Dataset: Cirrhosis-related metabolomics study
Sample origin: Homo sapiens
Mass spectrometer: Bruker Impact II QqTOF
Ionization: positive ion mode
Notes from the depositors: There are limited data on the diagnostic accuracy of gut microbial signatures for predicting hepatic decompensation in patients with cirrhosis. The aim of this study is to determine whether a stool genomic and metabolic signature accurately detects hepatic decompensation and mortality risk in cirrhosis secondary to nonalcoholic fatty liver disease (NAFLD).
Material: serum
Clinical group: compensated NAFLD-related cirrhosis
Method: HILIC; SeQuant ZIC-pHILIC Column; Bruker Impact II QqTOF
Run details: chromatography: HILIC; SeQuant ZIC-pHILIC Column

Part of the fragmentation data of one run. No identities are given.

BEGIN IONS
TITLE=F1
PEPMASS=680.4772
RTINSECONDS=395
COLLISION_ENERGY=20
663.457 100
664.454 47
END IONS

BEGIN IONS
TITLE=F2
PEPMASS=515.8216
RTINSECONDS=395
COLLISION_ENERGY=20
104.107 100
184.073 58
459.247 50
509.826 36
END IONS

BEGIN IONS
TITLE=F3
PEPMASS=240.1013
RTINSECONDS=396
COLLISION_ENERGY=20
240.101 100
END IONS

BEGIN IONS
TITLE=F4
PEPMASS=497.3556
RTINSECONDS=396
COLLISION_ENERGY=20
86.096 3
104.107 62
105.111 4
184.073 100
185.077 6
478.329 5
END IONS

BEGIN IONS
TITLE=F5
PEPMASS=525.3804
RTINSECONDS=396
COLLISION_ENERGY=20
86.096 3
104.107 78
105.111 6
184.073 100
185.076 8
506.360 6
507.365 3
522.355 5
523.359 11
525.375 45
END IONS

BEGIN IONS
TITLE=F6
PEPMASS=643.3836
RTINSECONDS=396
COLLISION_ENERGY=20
414.301 100
415.307 23
432.313 78
433.314 27
448.305 58
450.319 58
451.325 26
624.343 27
626.352 54
628.397 22
643.382 33
END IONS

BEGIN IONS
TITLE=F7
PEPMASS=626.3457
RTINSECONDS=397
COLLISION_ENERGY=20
414.302 100
432.309 57
450.318 39
626.354 34
END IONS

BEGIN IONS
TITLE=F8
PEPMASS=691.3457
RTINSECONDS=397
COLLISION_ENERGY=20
184.073 63
462.267 54
480.279 100
689.566 41
END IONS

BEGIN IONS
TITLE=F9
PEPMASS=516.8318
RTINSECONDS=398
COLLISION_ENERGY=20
104.107 100
184.072 90
459.251 28
460.254 12
502.328 11
509.823 17
516.828 14
END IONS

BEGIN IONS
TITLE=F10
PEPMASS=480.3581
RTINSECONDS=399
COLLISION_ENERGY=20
86.096 5
104.107 100
105.111 5
125.001 3
184.073 21
363.289 2
END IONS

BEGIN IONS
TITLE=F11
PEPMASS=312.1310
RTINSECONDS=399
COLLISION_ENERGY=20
180.088 100
END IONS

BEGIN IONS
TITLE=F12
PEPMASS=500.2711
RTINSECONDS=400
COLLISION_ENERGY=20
86.096 5
104.107 60
105.111 19
106.112 3
124.999 2
184.072 60
185.076 24
186.077 10
314.277 2
479.332 5
480.333 5
497.343 77
498.347 100
END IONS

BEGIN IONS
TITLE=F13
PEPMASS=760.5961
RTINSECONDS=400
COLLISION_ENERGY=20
184.073 86
758.574 100
END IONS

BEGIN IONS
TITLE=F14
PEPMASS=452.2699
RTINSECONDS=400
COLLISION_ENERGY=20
83.085 10
95.085 16
98.984 26
109.101 13
155.010 87
173.020 22
245.226 11
263.237 31
264.240 9
265.252 16
337.274 100
338.277 26
339.289 69
340.291 14
417.239 54
418.242 16
419.256 56
420.259 11
END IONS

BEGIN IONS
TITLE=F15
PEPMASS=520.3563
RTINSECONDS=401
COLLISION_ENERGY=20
86.096 4
104.107 95
105.111 3
184.073 100
185.077 3
258.109 2
504.346 4
506.362 6
518.320 3
END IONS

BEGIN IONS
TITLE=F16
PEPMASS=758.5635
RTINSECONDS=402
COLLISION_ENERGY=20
184.073 94
758.566 100
END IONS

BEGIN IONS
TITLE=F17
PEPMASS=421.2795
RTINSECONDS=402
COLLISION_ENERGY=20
155.011 100
END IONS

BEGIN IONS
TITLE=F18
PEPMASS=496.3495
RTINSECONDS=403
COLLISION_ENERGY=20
86.096 3
104.107 65
105.111 4
184.072 100
185.076 6
478.330 5
END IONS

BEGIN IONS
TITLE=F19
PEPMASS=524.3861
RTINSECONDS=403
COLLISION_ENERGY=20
86.096 3
104.107 78
105.111 4
184.073 100
185.077 7
258.111 2
506.359 6
522.356 30
END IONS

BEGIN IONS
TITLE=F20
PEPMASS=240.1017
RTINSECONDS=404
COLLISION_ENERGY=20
240.101 100
END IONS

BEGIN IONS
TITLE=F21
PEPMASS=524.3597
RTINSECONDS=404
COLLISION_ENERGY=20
86.096 4
104.107 84
105.111 5
184.073 100
185.076 6
506.360 6
522.356 33
END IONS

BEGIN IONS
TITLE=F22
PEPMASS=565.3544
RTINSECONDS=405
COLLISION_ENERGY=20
104.108 100
184.074 54
END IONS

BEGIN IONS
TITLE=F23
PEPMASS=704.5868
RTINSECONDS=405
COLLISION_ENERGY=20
184.073 100
185.076 6
496.340 6
702.561 6
704.578 23
END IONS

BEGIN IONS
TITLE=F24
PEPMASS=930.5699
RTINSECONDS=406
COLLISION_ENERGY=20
496.339 100
497.344 32
498.348 5
520.335 2
522.359 7
524.372 20
525.374 4
END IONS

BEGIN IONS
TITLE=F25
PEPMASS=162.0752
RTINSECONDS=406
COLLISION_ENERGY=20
74.061 100
END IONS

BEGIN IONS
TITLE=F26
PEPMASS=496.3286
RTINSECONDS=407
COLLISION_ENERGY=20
86.096 3
104.107 66
105.111 4
184.073 100
185.077 6
478.331 5
END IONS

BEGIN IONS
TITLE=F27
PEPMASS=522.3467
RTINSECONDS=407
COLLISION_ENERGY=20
86.096 3
104.107 86
105.111 4
184.073 100
185.076 5
506.361 6
520.340 7
END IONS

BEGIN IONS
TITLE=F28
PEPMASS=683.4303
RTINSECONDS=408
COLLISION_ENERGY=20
664.459 100
END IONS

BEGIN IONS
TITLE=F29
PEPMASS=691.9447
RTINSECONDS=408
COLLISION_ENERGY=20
184.073 68
676.424 96
676.930 100
677.421 94
683.429 99
END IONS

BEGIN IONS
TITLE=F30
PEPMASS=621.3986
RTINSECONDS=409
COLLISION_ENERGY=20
414.298 100
END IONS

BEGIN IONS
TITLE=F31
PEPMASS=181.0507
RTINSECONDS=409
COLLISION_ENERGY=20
69.032 100
END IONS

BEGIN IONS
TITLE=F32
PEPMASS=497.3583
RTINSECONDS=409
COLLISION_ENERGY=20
86.096 4
104.107 67
105.111 4
184.073 100
185.076 6
478.330 5
END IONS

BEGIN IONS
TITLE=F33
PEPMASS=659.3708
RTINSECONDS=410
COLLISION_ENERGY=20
430.296 65
448.309 71
466.317 100
467.317 39
641.899 49
642.347 44
END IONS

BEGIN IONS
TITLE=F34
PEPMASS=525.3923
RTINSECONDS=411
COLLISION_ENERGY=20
86.096 5
104.107 82
105.111 7
184.073 100
185.077 8
258.110 3
506.360 9
507.367 2
522.355 5
523.360 13
END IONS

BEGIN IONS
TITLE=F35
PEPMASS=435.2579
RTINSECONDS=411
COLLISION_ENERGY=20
98.984 32
155.011 94
263.239 36
337.273 100
339.290 52
417.240 32
419.259 35
END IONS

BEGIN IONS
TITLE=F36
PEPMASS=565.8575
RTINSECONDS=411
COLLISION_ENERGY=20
104.107 100
END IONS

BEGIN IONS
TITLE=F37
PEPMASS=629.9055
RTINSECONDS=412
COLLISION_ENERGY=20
415.303 100
620.892 100
621.389 58
END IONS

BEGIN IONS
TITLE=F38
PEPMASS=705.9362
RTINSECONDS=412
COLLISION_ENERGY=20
184.073 100
185.076 6
496.340 9
703.577 36
END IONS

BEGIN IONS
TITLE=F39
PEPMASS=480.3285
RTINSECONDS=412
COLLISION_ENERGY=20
86.097 8
104.107 100
105.111 7
124.999 4
181.026 2
184.072 20
289.251 3
363.293 2
END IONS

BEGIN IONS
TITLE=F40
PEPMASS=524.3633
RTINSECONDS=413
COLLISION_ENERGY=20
86.096 4
104.107 89
105.111 5
184.073 100
185.077 7
258.111 2
506.359 6
507.363 2
522.356 33
END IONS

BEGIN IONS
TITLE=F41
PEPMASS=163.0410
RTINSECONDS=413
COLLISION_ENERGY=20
74.059 100
END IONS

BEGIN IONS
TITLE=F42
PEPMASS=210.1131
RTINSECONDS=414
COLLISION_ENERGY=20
101.040 100
END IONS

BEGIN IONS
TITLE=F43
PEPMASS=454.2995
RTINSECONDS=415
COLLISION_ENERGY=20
83.085 12
95.086 20
98.984 32
109.101 16
155.010 100
173.020 22
263.236 40
265.252 18
337.274 98
338.278 32
339.288 87
340.293 15
341.305 33
417.240 43
418.244 17
419.257 70
420.259 19
421.270 29
END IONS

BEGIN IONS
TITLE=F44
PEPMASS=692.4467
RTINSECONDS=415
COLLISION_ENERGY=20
184.071 62
676.422 100
676.929 81
677.426 51
683.432 68
683.930 47
END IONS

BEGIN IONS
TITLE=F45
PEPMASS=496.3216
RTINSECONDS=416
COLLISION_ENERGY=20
86.096 3
104.107 69
105.111 4
184.073 100
185.076 5
478.329 5
END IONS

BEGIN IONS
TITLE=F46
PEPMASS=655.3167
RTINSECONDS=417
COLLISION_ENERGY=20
113.034 42
155.011 35
313.272 37
393.240 100
394.242 28
END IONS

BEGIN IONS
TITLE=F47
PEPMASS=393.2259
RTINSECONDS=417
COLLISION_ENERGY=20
71.086 21
120.081 45
155.011 100
235.106 23
263.100 20
END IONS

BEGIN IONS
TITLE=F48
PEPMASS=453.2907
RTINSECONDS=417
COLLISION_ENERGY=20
95.086 18
98.984 23
109.101 11
155.010 83
173.020 23
245.225 10
263.236 33
265.252 15
337.272 100
338.275 28
339.289 73
340.293 17
341.304 22
417.239 53
418.246 13
419.255 58
420.259 14
421.271 22
END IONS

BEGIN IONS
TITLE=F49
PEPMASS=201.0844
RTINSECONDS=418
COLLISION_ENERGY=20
84.045 100
88.039 20
90.055 45
END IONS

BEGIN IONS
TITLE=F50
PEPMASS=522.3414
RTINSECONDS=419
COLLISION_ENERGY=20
86.096 4
104.107 88
105.111 4
184.073 100
185.076 6
504.344 2
506.362 6
507.363 2
520.341 8
END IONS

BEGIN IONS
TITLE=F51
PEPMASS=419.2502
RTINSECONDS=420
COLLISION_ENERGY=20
155.010 100
END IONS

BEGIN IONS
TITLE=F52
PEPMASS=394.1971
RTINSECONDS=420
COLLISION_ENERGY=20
95.085 28
120.082 46
155.010 100
235.106 56
239.237 25
END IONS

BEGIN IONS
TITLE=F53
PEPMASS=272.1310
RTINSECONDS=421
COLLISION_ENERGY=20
137.045 100
139.049 31
END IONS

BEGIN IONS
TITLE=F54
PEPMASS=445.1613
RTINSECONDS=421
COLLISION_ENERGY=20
113.034 100
201.087 72
END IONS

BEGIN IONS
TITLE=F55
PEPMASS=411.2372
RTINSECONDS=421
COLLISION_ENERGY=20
155.011 59
313.272 100
393.242 44
END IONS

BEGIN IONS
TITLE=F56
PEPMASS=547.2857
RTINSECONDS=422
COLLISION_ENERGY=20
104.108 28
137.046 100
184.072 23
545.342 9
END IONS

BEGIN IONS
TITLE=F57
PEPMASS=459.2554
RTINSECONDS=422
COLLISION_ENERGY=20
342.310 100
END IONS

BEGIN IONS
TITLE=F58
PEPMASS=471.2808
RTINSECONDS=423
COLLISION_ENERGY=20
98.984 11
155.009 52
184.073 10
239.236 19
313.273 94
314.277 19
393.240 100
394.245 23
469.312 13
END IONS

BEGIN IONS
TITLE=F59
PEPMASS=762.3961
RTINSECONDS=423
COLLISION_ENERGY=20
137.045 74
184.073 100
518.322 91
759.575 41
760.585 62
END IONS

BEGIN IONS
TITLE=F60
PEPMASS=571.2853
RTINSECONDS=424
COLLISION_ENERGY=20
137.045 100
END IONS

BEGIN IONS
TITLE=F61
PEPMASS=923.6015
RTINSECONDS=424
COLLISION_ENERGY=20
496.342 100
END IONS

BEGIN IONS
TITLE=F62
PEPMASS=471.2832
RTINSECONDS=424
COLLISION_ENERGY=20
95.086 7
98.984 10
155.010 44
173.020 8
239.237 16
313.274 86
314.277 20
393.240 100
394.245 22
395.244 5
411.255 4
469.312 6
END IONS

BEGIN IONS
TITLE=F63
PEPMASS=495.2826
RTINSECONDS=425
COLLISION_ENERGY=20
86.096 4
104.107 82
105.111 4
155.010 3
184.073 100
185.077 6
258.110 2
313.274 2
478.329 7
END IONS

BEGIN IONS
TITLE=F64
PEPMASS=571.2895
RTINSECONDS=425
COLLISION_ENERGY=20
137.046 100
138.049 7
END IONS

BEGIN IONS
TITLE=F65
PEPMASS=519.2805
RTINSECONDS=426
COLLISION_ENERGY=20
86.097 5
104.107 97
173.021 5
184.072 100
287.236 8
361.274 5
459.251 5
504.345 6
END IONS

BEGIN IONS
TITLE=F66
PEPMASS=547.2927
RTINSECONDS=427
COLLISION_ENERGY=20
104.108 7
137.046 100
184.073 9
END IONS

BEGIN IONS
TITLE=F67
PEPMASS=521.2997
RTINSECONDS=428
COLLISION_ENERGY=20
86.096 5
98.984 2
104.107 87
105.111 4
184.073 100
185.077 5
258.112 2
287.238 2
361.275 3
504.342 2
506.360 8
END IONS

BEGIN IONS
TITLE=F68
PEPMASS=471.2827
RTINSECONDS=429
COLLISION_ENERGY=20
71.086 3
83.085 4
95.086 8
98.984 9
109.100 3
123.116 4
155.010 48
173.021 9
239.237 12
311.258 4
313.273 100
314.277 20
315.278 5
391.224 3
393.240 88
394.244 26
395.247 4
END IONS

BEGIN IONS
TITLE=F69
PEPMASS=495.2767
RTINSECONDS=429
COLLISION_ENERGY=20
86.096 4
104.107 82
105.111 4
155.009 4
184.073 100
185.077 7
258.109 2
313.274 2
337.273 3
419.255 3
478.331 6
479.333 2
END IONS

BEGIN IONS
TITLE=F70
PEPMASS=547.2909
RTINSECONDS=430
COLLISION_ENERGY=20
104.108 20
137.046 100
184.073 10
END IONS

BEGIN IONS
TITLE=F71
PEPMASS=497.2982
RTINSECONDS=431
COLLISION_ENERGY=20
86.096 5
104.107 85
105.111 5
155.010 4
184.073 100
185.076 7
258.109 2
313.274 2
337.274 3
339.289 3
419.256 2
478.329 7
479.335 2
END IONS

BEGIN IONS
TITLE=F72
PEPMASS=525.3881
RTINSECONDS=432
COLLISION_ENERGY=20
86.096 4
104.107 94
105.111 6
184.073 100
185.077 8
258.110 3
341.306 3
506.362 9
507.363 3
522.353 5
523.361 16
END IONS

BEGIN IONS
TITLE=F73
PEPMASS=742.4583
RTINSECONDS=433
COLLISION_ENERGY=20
496.340 100
497.344 43
END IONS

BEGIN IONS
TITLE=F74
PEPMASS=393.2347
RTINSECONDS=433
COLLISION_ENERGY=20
155.010 100
END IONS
